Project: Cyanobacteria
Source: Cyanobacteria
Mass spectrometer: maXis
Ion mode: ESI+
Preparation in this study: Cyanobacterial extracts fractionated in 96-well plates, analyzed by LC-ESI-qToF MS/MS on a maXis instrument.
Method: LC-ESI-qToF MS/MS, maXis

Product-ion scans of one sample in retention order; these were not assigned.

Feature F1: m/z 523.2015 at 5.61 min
	145.104 12
	173.020 33
	325.148 13
	447.246 100
	448.253 32
	465.252 14
	465.293 24
	481.289 49
	482.280 18
	483.301 14
	489.279 18
	503.327 18
	521.278 15
	521.368 14

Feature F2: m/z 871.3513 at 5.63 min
	173.020 16
	175.038 3
	297.218 4
	444.225 2
	445.226 3
	447.249 100
	448.252 28
	449.260 8
	465.260 2

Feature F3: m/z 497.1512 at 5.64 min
	149.091 9
	249.132 8
	275.237 10
	313.127 9
	363.162 9
	426.267 9
	435.249 9
	451.238 12
	459.196 12
	462.255 8
	481.291 15
	487.767 9
	494.298 12
	495.267 100

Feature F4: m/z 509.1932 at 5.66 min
	159.115 31
	167.033 27
	173.022 31
	213.073 25
	258.224 36
	273.220 29
	447.254 63
	448.245 36
	465.295 100
	466.297 43
	467.271 29
	470.301 33
	488.306 39
	489.308 33

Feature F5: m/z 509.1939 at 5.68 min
	425.307 12
	435.254 19
	447.246 20
	448.251 15
	465.296 100
	466.298 31
	467.297 14
	470.302 15
	471.305 12
	473.295 14
	477.269 12
	488.307 14
	489.298 21
	507.269 83

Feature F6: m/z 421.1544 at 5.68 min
	146.980 100
	151.039 59
	152.065 49
	190.092 48
	208.836 51
	220.060 48
	221.129 48
	225.133 53
	273.220 95
	309.175 48
	321.134 68
	366.194 53
	372.730 48
	377.146 63

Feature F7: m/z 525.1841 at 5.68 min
	135.080 9
	305.171 11
	379.187 10
	380.185 10
	447.247 20
	448.253 17
	459.241 9
	463.284 12
	465.295 11
	481.291 100
	482.289 28
	505.300 9
	507.271 9
	523.297 20

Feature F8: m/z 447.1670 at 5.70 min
	111.043 20
	123.044 17
	157.104 23
	189.093 19
	311.236 37
	329.247 28
	398.294 24
	399.248 18
	411.290 21
	427.281 26
	429.269 18
	430.262 21
	445.235 24
	445.294 100

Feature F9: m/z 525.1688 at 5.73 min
	119.086 9
	275.234 19
	455.272 12
	463.283 12
	481.284 17
	489.237 35
	490.243 14
	491.236 19
	507.250 100
	508.254 25
	509.247 22
	521.289 14
	522.294 10
	523.301 48

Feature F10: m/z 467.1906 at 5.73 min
	119.082 77
	176.081 69
	177.096 69
	195.054 78
	197.057 92
	248.107 74
	363.193 79
	407.214 92
	435.244 72
	446.290 78
	446.757 86
	452.314 100
	464.281 82
	465.303 73

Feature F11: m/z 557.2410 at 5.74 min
	173.134 33
	191.067 48
	243.074 38
	467.314 90
	468.316 47
	479.272 41
	495.278 42
	511.299 79
	512.304 32
	513.283 35
	515.228 48
	554.306 34
	555.289 100
	555.327 79

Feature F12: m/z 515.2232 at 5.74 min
	125.099 15
	139.040 20
	179.070 20
	191.109 22
	235.105 16
	239.095 16
	241.191 19
	255.215 16
	395.230 15
	469.304 20
	477.262 18
	499.307 18
	512.296 16
	513.278 100
